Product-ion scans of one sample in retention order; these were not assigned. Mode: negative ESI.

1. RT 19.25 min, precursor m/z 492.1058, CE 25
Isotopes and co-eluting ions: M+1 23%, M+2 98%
m=93.8746 i=2
m=217.8668 i=3
m=220.8517 i=22
m=320.1077 i=2
m=455.4206 i=2
m=456.1298 i=100
m=456.1906 i=2
m=492.1050 i=42

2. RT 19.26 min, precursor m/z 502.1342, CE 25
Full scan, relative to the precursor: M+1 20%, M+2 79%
m=98.0504 i=5
m=110.9455 i=6
m=220.8511 i=20
m=266.8914 i=6
m=272.8803 i=5
m=436.1454 i=6
m=456.1295 i=100

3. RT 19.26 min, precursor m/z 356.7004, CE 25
m=126.9032 i=66
m=304.1336 i=4
m=310.9023 i=12
m=356.7006 i=100

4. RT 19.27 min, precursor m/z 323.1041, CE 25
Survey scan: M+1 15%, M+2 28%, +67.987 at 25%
m=78.6643 i=2
m=80.3673 i=2
m=126.9037 i=4
m=239.6052 i=2
m=265.1459 i=100
m=301.5430 i=3
m=323.1051 i=11

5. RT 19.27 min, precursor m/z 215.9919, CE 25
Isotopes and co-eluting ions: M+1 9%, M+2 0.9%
m=125.8713 i=6
m=144.0072 i=2
m=157.8611 i=5
m=215.9919 i=100

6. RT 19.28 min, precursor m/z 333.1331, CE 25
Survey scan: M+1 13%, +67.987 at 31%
m=126.9035 i=3
m=215.0940 i=2
m=265.1461 i=100
m=265.1793 i=3

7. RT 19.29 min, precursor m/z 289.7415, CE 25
m=162.8372 i=100
m=177.9111 i=7
m=221.9009 i=4
m=289.7420 i=4

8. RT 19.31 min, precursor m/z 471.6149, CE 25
m=97.0641 i=7
m=101.0177 i=2
m=113.0227 i=3
m=126.9034 i=6
m=159.0640 i=4
m=215.0906 i=3
m=233.1010 i=4
m=255.2307 i=8
m=344.6617 i=2
m=344.7109 i=100

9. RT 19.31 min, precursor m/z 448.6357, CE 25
m=90.9243 i=7
m=110.9307 i=10
m=126.9031 i=100
m=144.8902 i=8
m=337.8408 i=8

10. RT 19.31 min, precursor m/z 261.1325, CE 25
m=125.0953 i=25
m=126.9031 i=100
m=187.0958 i=60
m=261.1323 i=26

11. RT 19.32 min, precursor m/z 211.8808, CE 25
m=126.9032 i=100
m=211.8807 i=21

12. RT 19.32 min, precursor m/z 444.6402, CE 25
m=126.9032 i=100
m=190.2004 i=4
m=413.8793 i=3

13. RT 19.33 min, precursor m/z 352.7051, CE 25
m=126.9031 i=78
m=146.9367 i=4
m=184.8579 i=2
m=197.2164 i=2
m=218.8661 i=3
m=230.0155 i=3
m=241.8512 i=2
m=352.7049 i=100

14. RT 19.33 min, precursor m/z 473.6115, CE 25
m=110.9353 i=7
m=126.9035 i=11
m=184.8613 i=8
m=325.2022 i=5
m=346.7087 i=100

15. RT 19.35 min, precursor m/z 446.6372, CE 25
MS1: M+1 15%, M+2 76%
m=126.9032 i=100
m=228.9948 i=4
m=279.0247 i=3

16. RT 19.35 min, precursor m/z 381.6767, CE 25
m=126.9032 i=24
m=254.7426 i=4
m=254.7728 i=100
m=332.7513 i=3
m=381.6739 i=5

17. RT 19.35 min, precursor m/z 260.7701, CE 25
m=125.0957 i=14
m=126.9032 i=100
m=187.0958 i=30
m=228.7384 i=5
m=260.7701 i=88

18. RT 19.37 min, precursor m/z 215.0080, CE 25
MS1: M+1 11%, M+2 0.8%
m=214.9595 i=1
m=214.9688 i=1
m=215.0078 i=100
m=215.0467 i=1
m=215.0574 i=1

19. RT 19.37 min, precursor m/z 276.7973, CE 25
m=92.9263 i=1
m=126.9032 i=40
m=276.7971 i=100

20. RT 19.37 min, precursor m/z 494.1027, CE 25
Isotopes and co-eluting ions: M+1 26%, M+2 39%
m=126.9031 i=3
m=204.8370 i=3
m=220.8509 i=8
m=221.9043 i=3
m=222.8479 i=22
m=371.0805 i=2
m=371.2504 i=3
m=456.1297 i=41
m=458.1269 i=100
m=458.2030 i=3
m=494.1029 i=55

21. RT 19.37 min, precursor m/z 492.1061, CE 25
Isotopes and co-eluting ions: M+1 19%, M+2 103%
m=217.8644 i=3
m=220.8512 i=22
m=227.0999 i=7
m=308.0294 i=2
m=341.1780 i=3
m=456.1295 i=100
m=492.1055 i=45

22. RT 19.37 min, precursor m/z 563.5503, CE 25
m=204.1788 i=53
m=373.8802 i=46
m=436.7151 i=100
m=563.5520 i=78

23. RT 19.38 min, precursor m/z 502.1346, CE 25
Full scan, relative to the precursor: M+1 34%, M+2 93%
m=168.0394 i=3
m=190.8428 i=3
m=206.8585 i=4
m=220.8510 i=26
m=262.9065 i=3
m=456.1291 i=100
m=473.8171 i=3

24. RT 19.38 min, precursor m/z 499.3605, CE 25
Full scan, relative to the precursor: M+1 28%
m=97.0638 i=7
m=110.1091 i=7
m=125.0954 i=86
m=126.9032 i=15
m=144.8849 i=7
m=187.0956 i=51
m=243.1217 i=47
m=255.2311 i=100
m=261.1325 i=48
m=283.2641 i=11
m=461.1263 i=8
m=499.3634 i=51

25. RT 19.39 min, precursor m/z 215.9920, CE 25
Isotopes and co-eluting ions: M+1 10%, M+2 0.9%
m=125.8715 i=5
m=144.0072 i=3
m=157.8612 i=6
m=215.9920 i=100

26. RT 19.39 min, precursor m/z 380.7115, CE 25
m=126.9031 i=100
m=380.7114 i=58

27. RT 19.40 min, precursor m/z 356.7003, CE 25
m=99.9697 i=3
m=126.9031 i=75
m=310.9022 i=10
m=356.7003 i=100

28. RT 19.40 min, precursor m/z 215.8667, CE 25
m=125.8713 i=75
m=144.0070 i=29
m=157.8612 i=100

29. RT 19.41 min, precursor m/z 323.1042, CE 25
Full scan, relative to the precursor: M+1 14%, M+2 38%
m=119.9449 i=3
m=126.9035 i=3
m=130.8557 i=2
m=147.1435 i=2
m=148.9043 i=2
m=265.1459 i=100
m=270.7069 i=2
m=323.1046 i=9

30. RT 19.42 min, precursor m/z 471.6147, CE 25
m=97.0640 i=6
m=126.9034 i=5
m=215.0896 i=2
m=233.1015 i=3
m=255.2316 i=5
m=344.6617 i=3
m=344.7106 i=100

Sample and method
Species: Mus musculus
MS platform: Thermo Q Exactive Plus Orbitrap
Study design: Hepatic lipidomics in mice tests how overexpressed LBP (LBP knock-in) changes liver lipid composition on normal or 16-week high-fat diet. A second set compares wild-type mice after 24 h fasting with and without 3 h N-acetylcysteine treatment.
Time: 16 weeks
Treatment: high-fat diet
Genotype: LBP overexpression knock-in (LBP KI/KI)
Method: negative mode, reversed phase C18
Material: liver
Dataset: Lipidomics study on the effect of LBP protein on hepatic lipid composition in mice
